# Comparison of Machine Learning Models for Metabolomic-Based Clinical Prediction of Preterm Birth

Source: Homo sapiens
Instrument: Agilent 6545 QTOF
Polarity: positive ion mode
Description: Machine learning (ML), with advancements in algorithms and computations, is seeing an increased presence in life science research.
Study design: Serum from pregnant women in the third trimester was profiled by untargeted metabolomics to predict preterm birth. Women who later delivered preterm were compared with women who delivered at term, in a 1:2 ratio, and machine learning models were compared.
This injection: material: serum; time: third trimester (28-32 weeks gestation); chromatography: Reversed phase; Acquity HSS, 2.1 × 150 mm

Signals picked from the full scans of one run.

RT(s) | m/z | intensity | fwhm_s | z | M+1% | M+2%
250 | 753.447 | 8.2e2 | 2 | 1 | 43 | -
250 | 103.528 | 7.5e2 | 4 | - | - | -
250 | 305.146 | 6.7e2 | 4 | - | - | -
251 | 287.101 | 5.4e3 | 5 | 1 | 16 | -
251 | 257.099 | 4.4e3 | 3 | 1 | 12 | -
251 | 253.154 | 3.0e3 | 3 | 1 | 14 | -
251 | 207.108 | 4.6e3 | 3 | - | - | -
251 | 223.059 | 1.2e3 | 3 | - | - | -
251 | 149.023 | 9.1e2 | 4 | - | - | -
251 | 173.080 | 7.5e2 | 4 | - | - | -
251 | 509.271 | 7.3e2 | 10 | - | - | -
251 | 767.429 | 5.7e3 | 13 | - | - | -
251 | 263.052 | 5.1e3 | 3 | 1 | 11 | -
251 | 125.059 | 1.1e3 | 5 | - | - | -
251 | 812.458 | 8.3e2 | 14 | - | - | -
252 | 626.350 | 2.9e3 | 19 | 1 | 29 | -
252 | 105.033 | 2.2e3 | 4 | - | - | -
252 | 160.133 | 1.3e3 | 3 | - | - | -
252 | 229.038 | 7.5e2 | 4 | - | - | -
252 | 165.052 | 2.1e3 | 4 | - | - | -
252 | 180.065 | 1.8e3 | 3 | - | - | -
252 | 202.047 | 1.0e3 | 3 | - | - | -
252 | 778.444 | 6.9e2 | 13 | - | - | -
252 | 333.147 | 2.6e3 | 4 | 1 | 18 | -
252 | 191.028 | 1.1e3 | 4 | - | - | -
252 | 218.063 | 9.1e2 | 3 | - | - | -
253 | 193.143 | 2.9e3 | 5 | - | - | -
253 | 227.149 | 1.4e3 | 3 | - | - | -
253 | 197.086 | 1.3e3 | 2 | - | - | -
253 | 278.098 | 1.4e3 | 6 | - | - | -
253 | 407.187 | 9.5e2 | 4 | - | - | -
254 | 301.095 | 1.6e3 | 3 | - | - | -
254 | 294.085 | 1.3e3 | 6 | - | - | -
254 | 222.148 | 1.0e3 | 4 | - | - | -
254 | 136.562 | 6.8e2 | 6 | - | - | -
254 | 128.049 | 6.7e2 | 3 | - | - | -
254 | 123.080 | 4.1e3 | 4 | 1 | 9 | -
254 | 148.562 | 2.0e3 | 4 | - | - | -
254 | 269.135 | 4.8e3 | 4 | 1 | 13 | -
254 | 235.094 | 2.2e3 | 8 | - | - | -
254 | 453.243 | 8.4e2 | 3 | - | - | -
254 | 116.550 | 7.4e2 | 6 | - | - | -
255 | 497.271 | 1.5e3 | 24 | 1 | 29 | -
255 | 402.234 | 4.3e3 | 3 | 1 | 16 | -
255 | 217.097 | 2.7e3 | 3 | 1 | 13 | -
255 | 287.143 | 1.0e3 | 6 | - | - | -
255 | 811.455 | 2.0e3 | 15 | - | - | -
255 | 129.091 | 1.2e3 | 4 | - | - | -
256 | 652.366 | 4.4e3 | 16 | 1 | 35 | -
256 | 361.151 | 1.6e3 | 4 | 1 | 20 | -
256 | 635.351 | 1.4e3 | 7 | - | - | -
256 | 166.085 | 1.0e3 | 5 | - | - | -
256 | 253.141 | 1.8e3 | 3 | - | - | -
256 | 751.427 | 1.8e3 | 13 | - | - | -
256 | 235.069 | 1.4e3 | 3 | - | - | -
256 | 175.073 | 1.2e3 | 4 | - | - | -
256 | 950.518 | 8.2e2 | 12 | 1 | 56 | -
256 | 252.084 | 7.8e2 | 3 | - | - | -
257 | 670.376 | 1.5e3 | 18 | - | - | -
257 | 364.221 | 9.6e2 | 15 | - | - | -
257 | 723.402 | 7.0e2 | 15 | - | - | -
257 | 179.154 | 1.7e3 | 3 | - | - | -
257 | 705.392 | 1.3e3 | 14 | - | - | -
257 | 668.361 | 7.8e2 | 14 | - | - | -
257 | 205.083 | 1.9e3 | 4 | - | - | -
257 | 768.432 | 1.8e3 | 13 | 1 | 25 | -
257 | 177.052 | 1.3e3 | 5 | - | - | -
257 | 208.094 | 1.2e3 | 4 | - | - | -
257 | 162.128 | 1.1e3 | 4 | - | - | -
258 | 225.073 | 3.4e3 | 27 | 1 | 14 | -
258 | 169.086 | 3.3e3 | 7 | - | - | -
258 | 319.169 | 8.6e2 | 6 | - | - | -
258 | 267.120 | 3.9e3 | 11 | - | - | -
258 | 273.130 | 2.2e3 | 4 | 1 | 16 | -
258 | 737.418 | 2.1e3 | 23 | 1 | 41 | -
258 | 712.386 | 1.2e3 | 9 | 1 | 45 | -
258 | 552.313 | 1.1e3 | 6 | - | - | -
258 | 228.113 | 9.4e2 | 3 | - | - | -
258 | 109.064 | 7.9e2 | 6 | - | - | -
258 | 175.034 | 5.0e3 | 6 | 1 | 8 | -
258 | 135.080 | 1.6e3 | 4 | - | - | -
258 | 187.096 | 1.4e3 | 4 | - | - | -
258 | 400.219 | 1.2e3 | 13 | - | - | -
258 | 194.115 | 1.1e3 | 10 | - | - | -
259 | 363.197 | 3.8e3 | 4 | 1 | 14 | -
259 | 234.109 | 2.1e3 | 4 | - | - | -
259 | 781.444 | 1.7e3 | 16 | - | - | -
259 | 765.419 | 9.4e2 | 24 | - | - | -
259 | 109.101 | 7.6e2 | 10 | - | - | -
259 | 255.120 | 3.7e3 | 4 | 1 | 14 | -
259 | 254.174 | 1.4e3 | 4 | - | - | -
259 | 432.278 | 9.1e2 | 3 | - | - | -
259 | 170.095 | 8.2e2 | 4 | - | - | -
259 | 923.526 | 8.1e2 | 16 | - | - | -
259 | 271.114 | 2.5e3 | 4 | 1 | 11 | -
259 | 203.044 | 1.5e3 | 3 | - | - | -
259 | 247.055 | 7.1e2 | 9 | - | - | -
259 | 876.490 | 6.9e2 | 28 | - | - | -
260 | 202.180 | 2.5e3 | 3 | - | - | -
260 | 878.497 | 4.2e3 | 13 | - | - | -
260 | 207.062 | 3.3e3 | 13 | - | - | -
260 | 254.135 | 1.5e3 | 4 | - | - | -
260 | 386.203 | 1.1e3 | 4 | 1 | 33 | -
260 | 419.755 | 9.4e2 | 12 | - | - | -
261 | 257.135 | 3.1e3 | 4 | - | - | -
261 | 214.105 | 2.9e3 | 4 | - | - | -
261 | 211.132 | 1.8e3 | 4 | 1 | 20 | -
261 | 231.059 | 9.0e2 | 10 | - | - | -
261 | 337.211 | 7.1e2 | 4 | - | - | -
261 | 862.495 | 1.5e3 | 13 | - | - | -
261 | 153.090 | 1.1e3 | 8 | - | - | -
261 | 95.049 | 6.7e2 | 4 | - | - | -
262 | 879.500 | 1.7e3 | 12 | - | - | -
262 | 154.086 | 4.1e3 | 3 | 1 | 9 | -
262 | 99.080 | 9.5e2 | 3 | - | - | -
262 | 136.075 | 9.2e2 | 7 | - | - | -
262 | 189.050 | 1.3e3 | 4 | - | - | -
262 | 167.068 | 7.9e2 | 5 | - | - | -
262 | 273.094 | 7.9e2 | 7 | - | - | -
262 | 183.033 | 7.5e2 | 4 | - | - | -
262 | 112.533 | 7.1e2 | 3 | - | - | -
263 | 763.434 | 3.4e3 | 16 | 1 | 46 | 17
263 | 114.091 | 1.6e3 | 4 | - | - | -
263 | 111.080 | 8.0e2 | 11 | - | - | -
263 | 120.055 | 1.5e3 | 4 | - | - | -
263 | 823.455 | 7.6e2 | 16 | - | - | -
263 | 224.164 | 1.1e3 | 6 | - | - | -
263 | 173.107 | 9.6e2 | 4 | - | - | -
263 | 816.460 | 8.6e2 | 15 | - | - | -
263 | 217.098 | 7.7e2 | 4 | - | - | -
263 | 148.112 | 6.6e2 | 3 | - | - | -
264 | 303.140 | 2.7e3 | 8 | - | - | -
264 | 243.123 | 8.6e2 | 3 | - | - | -
264 | 293.083 | 5.6e3 | 3 | 1 | 10 | -
264 | 161.057 | 1.1e3 | 4 | - | - | -
264 | 451.213 | 7.6e2 | 3 | - | - | -
264 | 235.070 | 2.4e3 | 3 | - | - | -
264 | 237.068 | 8.9e2 | 3 | - | - | -
265 | 377.176 | 1.1e3 | 4 | - | - | -
265 | 269.185 | 1.2e3 | 4 | - | - | -
265 | 283.152 | 6.9e2 | 7 | - | - | -
265 | 284.147 | 1.4e3 | 3 | - | - | -
265 | 150.091 | 7.7e2 | 4 | - | - | -
266 | 402.234 | 5.5e3 | 3 | 1 | 19 | -
266 | 111.116 | 1.1e3 | 2 | - | - | -
266 | 263.124 | 7.0e2 | 3 | - | - | -
266 | 477.305 | 2.5e3 | 9 | - | - | -
266 | 172.133 | 8.5e2 | 3 | - | - | -
266 | 155.033 | 6.8e2 | 3 | - | - | -
266 | 230.084 | 3.5e3 | 3 | 1 | 17 | -
266 | 183.101 | 2.4e3 | 6 | - | - | -
266 | 303.167 | 7.8e2 | 13 | - | - | -
266 | 184.040 | 6.9e2 | 3 | - | - | -
267 | 171.099 | 3.0e3 | 4 | - | - | -
267 | 746.418 | 1.1e3 | 11 | 1 | 66 | -
267 | 663.381 | 6.8e2 | 11 | - | - | -
268 | 275.136 | 4.3e3 | 3 | 1 | 12 | -
268 | 139.075 | 1.2e3 | 6 | - | - | -
268 | 506.276 | 7.8e2 | 12 | 2 | 62 | -
268 | 455.261 | 3.9e3 | 5 | 1 | 25 | -
268 | 990.568 | 1.3e3 | 12 | - | - | -
268 | 257.099 | 4.4e3 | 4 | - | - | -
268 | 209.114 | 2.1e3 | 5 | - | - | -
268 | 620.339 | 7.4e2 | 16 | - | - | -
269 | 285.130 | 4.7e3 | 4 | 1 | 11 | -
269 | 258.131 | 1.5e3 | 8 | - | - | -
269 | 212.118 | 1.4e3 | 4 | - | - | -
269 | 475.289 | 1.0e3 | 10 | - | - | -
269 | 476.301 | 6.8e2 | 3 | - | - | -
269 | 217.105 | 8.4e2 | 6 | - | - | -
270 | 240.180 | 4.0e3 | 3 | - | - | -
270 | 989.565 | 2.5e3 | 14 | - | - | -
270 | 407.223 | 2.0e3 | 4 | 1 | 19 | -
270 | 179.067 | 1.8e3 | 7 | - | - | -
270 | 254.174 | 1.3e3 | 5 | - | - | -
270 | 251.088 | 1.2e3 | 6 | - | - | -
270 | 892.512 | 1.2e3 | 17 | - | - | -
270 | 155.106 | 9.8e2 | 7 | - | - | -
270 | 185.128 | 3.8e3 | 3 | 1 | 15 | -
270 | 874.502 | 2.5e3 | 15 | 1 | 50 | -
270 | 223.153 | 2.2e3 | 3 | - | - | -
270 | 514.305 | 1.3e3 | 11 | 1 | 19 | -
270 | 195.063 | 1.2e3 | 6 | - | - | -
270 | 849.489 | 7.6e2 | 22 | - | - | -
270 | 254.136 | 1.8e3 | 3 | - | - | -
271 | 175.073 | 3.9e3 | 3 | 1 | 10 | -
271 | 848.486 | 1.6e3 | 21 | - | - | -
271 | 120.080 | 1.4e3 | 3 | - | - | -
271 | 552.806 | 1.1e3 | 9 | - | - | -
271 | 344.193 | 8.4e2 | 4 | - | - | -
271 | 283.158 | 8.2e2 | 2 | - | - | -
271 | 243.119 | 8.0e2 | 12 | - | - | -
271 | 562.312 | 7.2e2 | 11 | - | - | -
271 | 194.115 | 1.6e3 | 4 | - | - | -
271 | 511.286 | 9.7e2 | 14 | - | - | -
271 | 541.814 | 6.9e2 | 11 | 2 | 65 | -
272 | 222.110 | 7.2e2 | 4 | - | - | -
272 | 197.115 | 5.4e3 | 4 | - | - | -
272 | 207.099 | 1.8e3 | 7 | 1 | 14 | -
273 | 566.329 | 2.9e3 | 10 | - | - | -
273 | 553.307 | 8.5e2 | 13 | - | - | -
273 | 857.486 | 7.1e2 | 10 | 1 | 83 | -
273 | 560.804 | 7.1e2 | 10 | 2 | 58 | -
273 | 617.846 | 6.7e2 | 8 | 2 | 58 | -
273 | 296.148 | 1.5e3 | 4 | - | - | -
273 | 191.029 | 1.1e3 | 4 | - | - | -
273 | 561.810 | 1.1e3 | 10 | - | - | -
273 | 166.086 | 3.0e3 | 4 | - | - | -
273 | 269.098 | 2.1e3 | 4 | - | - | -
273 | 985.570 | 1.6e3 | 15 | 1 | 58 | -
273 | 123.044 | 9.5e2 | 3 | - | - | -
273 | 289.158 | 8.1e2 | 6 | - | - | -
273 | 530.824 | 8.0e2 | 9 | 2 | 76 | -
274 | 664.377 | 8.0e2 | 19 | 1 | 34 | -
274 | 959.555 | 1.1e3 | 22 | 1 | 52 | -
274 | 617.345 | 9.3e2 | 10 | - | - | -
274 | 386.204 | 3.3e3 | 3 | 1 | 21 | -
274 | 204.063 | 2.6e3 | 3 | - | - | -
274 | 170.117 | 1.4e3 | 3 | - | - | -
274 | 596.289 | 8.9e2 | 4 | 3 | 127 | -
275 | 588.373 | 2.3e3 | 4 | 1 | 31 | -
275 | 253.140 | 2.2e3 | 6 | - | - | -
275 | 608.339 | 1.6e3 | 16 | 2 | 55 | -
275 | 248.125 | 1.2e3 | 3 | - | - | -
275 | 294.690 | 9.8e2 | 4 | 2 | 44 | -
275 | 586.357 | 7.1e2 | 13 | 2 | 64 | -
275 | 240.156 | 1.3e3 | 3 | - | - | -
275 | 180.102 | 8.2e2 | 4 | - | - | -
275 | 129.091 | 2.4e3 | 4 | - | - | -
275 | 567.330 | 9.9e2 | 12 | 1 | 24 | -
276 | 929.544 | 2.9e3 | 13 | 1 | 50 | -
276 | 196.097 | 1.1e3 | 4 | - | - | -
276 | 323.122 | 1.1e3 | 4 | - | - | -
276 | 358.208 | 1.1e3 | 4 | - | - | -
276 | 283.163 | 1.5e3 | 3 | - | - | -
276 | 121.101 | 1.0e3 | 6 | - | - | -
276 | 206.079 | 7.6e2 | 5 | - | - | -
276 | 119.085 | 7.0e2 | 6 | - | - | -
276 | 123.080 | 3.4e3 | 5 | 1 | 10 | -
276 | 199.131 | 1.9e3 | 4 | - | - | -
276 | 393.234 | 6.9e2 | 5 | - | - | -
277 | 525.286 | 5.5e3 | 3 | 1 | 19 | -
277 | 237.160 | 2.2e3 | 3 | 1 | 12 | -
277 | 347.166 | 1.5e3 | 8 | 1 | 18 | -
277 | 118.050 | 1.6e3 | 6 | - | - | -
277 | 245.086 | 1.3e3 | 6 | - | - | -
277 | 220.132 | 7.7e2 | 3 | - | - | -
277 | 187.096 | 6.9e2 | 4 | - | - | -
278 | 337.211 | 5.2e3 | 3 | - | - | -
278 | 58.065 | 4.8e3 | 4 | - | - | -
278 | 138.062 | 2.4e3 | 4 | - | - | -
278 | 363.188 | 2.0e3 | 3 | 1 | 21 | -
278 | 83.530 | 8.8e2 | 5 | - | - | -
278 | 231.060 | 7.7e2 | 4 | - | - | -
278 | 251.146 | 5.2e3 | 2 | 2 | 24 | -
278 | 104.043 | 4.3e3 | 4 | - | - | -
278 | 393.181 | 1.5e3 | 3 | - | - | -
278 | 106.991 | 7.7e2 | 5 | - | - | -
278 | 256.123 | 7.4e2 | 5 | - | - | -
278 | 256.060 | 6.8e2 | 5 | - | - | -
278 | 287.150 | 1.4e3 | 3 | 2 | 29 | -
278 | 393.196 | 1.1e3 | 3 | - | - | -
278 | 143.060 | 8.9e2 | 5 | - | - | -
279 | 451.249 | 1.2e3 | 4 | - | - | -
279 | 144.549 | 9.9e2 | 6 | - | - | -
279 | 338.214 | 9.2e2 | 4 | - | - | -
279 | 182.079 | 6.7e2 | 4 | - | - | -
279 | 265.104 | 1.4e3 | 15 | - | - | -
279 | 211.143 | 1.3e3 | 4 | - | - | -
279 | 225.073 | 3.7e3 | 5 | 1 | 11 | -
279 | 221.078 | 2.8e3 | 5 | 1 | 13 | -
279 | 139.075 | 2.0e3 | 5 | - | - | -
279 | 203.044 | 1.5e3 | 3 | - | - | -
279 | 469.276 | 8.3e2 | 7 | - | - | -
280 | 192.101 | 2.9e3 | 3 | - | - | -
280 | 290.194 | 9.8e2 | 5 | - | - | -
280 | 137.096 | 1.4e3 | 5 | - | - | -
280 | 191.067 | 1.2e3 | 5 | - | - | -
281 | 223.143 | 1.2e3 | 4 | - | - | -
281 | 307.099 | 1.7e3 | 3 | - | - | -
281 | 183.062 | 2.2e3 | 3 | - | - | -
281 | 233.114 | 1.5e3 | 3 | - | - | -
281 | 205.044 | 9.9e2 | 3 | - | - | -
282 | 262.089 | 1.0e3 | 3 | - | - | -
282 | 350.224 | 8.6e2 | 12 | - | - | -
282 | 663.874 | 8.5e2 | 15 | - | - | -
282 | 719.407 | 1.3e3 | 18 | 1 | 50 | -
282 | 244.084 | 9.8e2 | 4 | - | - | -
282 | 268.190 | 7.1e2 | 4 | - | - | -
282 | 169.086 | 1.6e3 | 4 | - | - | -
282 | 261.156 | 6.8e2 | 4 | - | - | -
283 | 269.099 | 5.5e3 | 3 | 1 | 10 | -
283 | 163.549 | 1.1e3 | 3 | - | - | -
283 | 298.127 | 3.5e3 | 4 | 1 | 16 | -
283 | 257.135 | 2.3e3 | 3 | - | - | -
283 | 143.118 | 1.6e3 | 4 | - | - | -
283 | 467.263 | 1.4e3 | 3 | 1 | 27 | -
283 | 775.444 | 1.1e3 | 12 | 2 | 58 | -
283 | 289.100 | 7.2e2 | 4 | - | - | -
283 | 699.439 | 7.2e2 | 8 | 1 | 50 | -
283 | 386.204 | 3.7e3 | 3 | 1 | 22 | -
283 | 250.143 | 1.7e3 | 3 | - | - | -
283 | 672.878 | 9.3e2 | 8 | 1 | 33 | -
283 | 719.909 | 8.0e2 | 9 | - | - | -
284 | 735.438 | 4.2e3 | 14 | 1 | 35 | 14
284 | 569.313 | 3.4e3 | 3 | 1 | 23 | -
284 | 103.054 | 2.7e3 | 3 | - | - | -
284 | 283.114 | 1.5e3 | 7 | - | - | -
284 | 223.109 | 1.2e3 | 2 | - | - | -
284 | 91.054 | 7.1e2 | 7 | - | - | -
284 | 211.131 | 1.6e3 | 4 | - | - | -
284 | 728.413 | 1.2e3 | 9 | 2 | 80 | -
284 | 183.101 | 1.0e3 | 5 | - | - | -
284 | 151.075 | 9.9e2 | 3 | - | - | -
284 | 784.448 | 9.2e2 | 10 | 1 | 39 | -
284 | 727.410 | 8.2e2 | 9 | - | - | -
284 | 357.117 | 6.8e2 | 4 | - | - | -
284 | 782.944 | 6.6e2 | 11 | 2 | 86 | -
284 | 265.121 | 1.3e3 | 3 | - | - | -
285 | 624.370 | 5.6e3 | 11 | - | - | -
285 | 839.982 | 1.1e3 | 10 | - | - | -
285 | 774.942 | 1.1e3 | 10 | - | - | -
285 | 830.476 | 1.2e3 | 13 | 1 | 68 | -
285 | 783.946 | 1.1e3 | 10 | 1 | 45 | -
285 | 323.122 | 8.4e2 | 3 | - | - | -
285 | 211.057 | 7.3e2 | 6 | - | - | -
286 | 383.129 | 2.4e3 | 4 | 1 | 19 | -
286 | 677.397 | 2.3e3 | 11 | 1 | 42 | 16
286 | 238.143 | 1.8e3 | 3 | - | - | -
286 | 625.373 | 1.8e3 | 13 | 1 | 24 | -
286 | 405.758 | 8.8e2 | 11 | 2 | 52 | -
286 | 323.093 | 9.8e2 | 4 | - | - | -
286 | 414.234 | 8.9e2 | 20 | - | - | -
286 | 343.135 | 8.1e2 | 4 | - | - | -
286 | 135.080 | 1.4e3 | 5 | - | - | -
286 | 289.160 | 7.7e2 | 6 | - | - | -
287 | 223.143 | 1.3e3 | 4 | - | - | -
287 | 592.344 | 8.8e2 | 7 | 1 | 41 | -
287 | 217.083 | 8.3e2 | 4 | - | - | -
287 | 280.189 | 7.4e2 | 4 | - | - | -
287 | 830.977 | 9.1e2 | 10 | 1 | 41 | -
287 | 126.091 | 3.4e3 | 4 | - | - | -
287 | 251.175 | 2.8e3 | 3 | 1 | 17 | -
287 | 355.135 | 1.8e3 | 5 | - | - | -
287 | 231.098 | 1.0e3 | 7 | - | - | -
287 | 895.516 | 9.7e2 | 11 | 1 | 40 | -
288 | 847.506 | 1.3e3 | 18 | - | - | -
288 | 391.192 | 1.2e3 | 6 | - | - | -
288 | 261.069 | 1.1e3 | 4 | - | - | -
288 | 886.512 | 1.0e3 | 12 | - | - | -
288 | 209.114 | 4.7e3 | 7 | - | - | -
288 | 269.135 | 3.6e3 | 11 | 1 | 13 | -
288 | 839.481 | 1.0e3 | 13 | - | - | -
288 | 211.142 | 7.6e2 | 3 | - | - | -
288 | 345.150 | 1.7e3 | 4 | 1 | 20 | -
288 | 219.099 | 9.4e2 | 4 | - | - | -
288 | 302.195 | 7.1e2 | 3 | - | - | -
288 | 111.525 | 6.7e2 | 4 | - | - | -
289 | 306.205 | 2.4e3 | 3 | 1 | 20 | -
289 | 110.060 | 1.1e3 | 4 | - | - | -
289 | 189.050 | 9.3e2 | 4 | - | - | -
289 | 158.117 | 7.9e2 | 4 | - | - | -
289 | 838.478 | 7.0e2 | 15 | - | - | -
289 | 267.156 | 6.7e2 | 7 | - | - | -
289 | 161.057 | 4.4e3 | 3 | 1 | 9 | -
289 | 122.059 | 2.5e3 | 4 | - | - | -
289 | 260.138 | 2.0e3 | 3 | - | - | -
289 | 886.010 | 8.1e2 | 11 | 1 | 78 | -
289 | 183.033 | 7.3e2 | 4 | - | - | -
289 | 112.533 | 7.1e2 | 4 | - | - | -
289 | 698.404 | 6.9e2 | 13 | 2 | 76 | -
289 | 165.088 | 3.6e3 | 3 | - | - | -
289 | 215.125 | 1.9e3 | 4 | - | - | -
289 | 109.101 | 8.8e2 | 7 | - | - | -
289 | 268.190 | 7.9e2 | 5 | - | - | -
290 | 191.067 | 1.4e3 | 7 | - | - | -
290 | 257.099 | 1.4e3 | 5 | - | - | -
290 | 538.808 | 1.1e3 | 15 | - | - | -
290 | 895.014 | 1.0e3 | 12 | - | - | -
290 | 580.344 | 9.3e2 | 5 | 1 | 39 | -
290 | 271.114 | 3.4e3 | 7 | 1 | 12 | -
290 | 197.116 | 1.5e3 | 5 | - | - | -
290 | 594.343 | 1.4e3 | 16 | 1 | 28 | -
290 | 613.338 | 1.3e3 | 3 | 1 | 27 | -
290 | 318.163 | 1.1e3 | 4 | - | - | -
290 | 421.239 | 4.4e3 | 5 | 1 | 19 | -
290 | 95.085 | 1.6e3 | 5 | - | - | -
290 | 224.125 | 9.2e2 | 4 | - | - | -
290 | 318.178 | 8.4e2 | 3 | - | - | -
290 | 941.543 | 8.3e2 | 17 | - | - | -
291 | 788.465 | 1.5e3 | 15 | 1 | 51 | -
291 | 950.548 | 1.0e3 | 12 | 2 | 73 | -
291 | 203.065 | 9.9e2 | 6 | - | - | -
291 | 273.130 | 2.8e3 | 7 | - | - | -
291 | 957.571 | 1.8e3 | 17 | 1 | 62 | -
291 | 172.133 | 1.1e3 | 7 | - | - | -
291 | 233.115 | 9.1e2 | 6 | - | - | -
291 | 157.085 | 1.9e3 | 5 | - | - | -
291 | 97.065 | 1.2e3 | 22 | - | - | -
291 | 942.045 | 7.3e2 | 14 | 2 | 92 | -
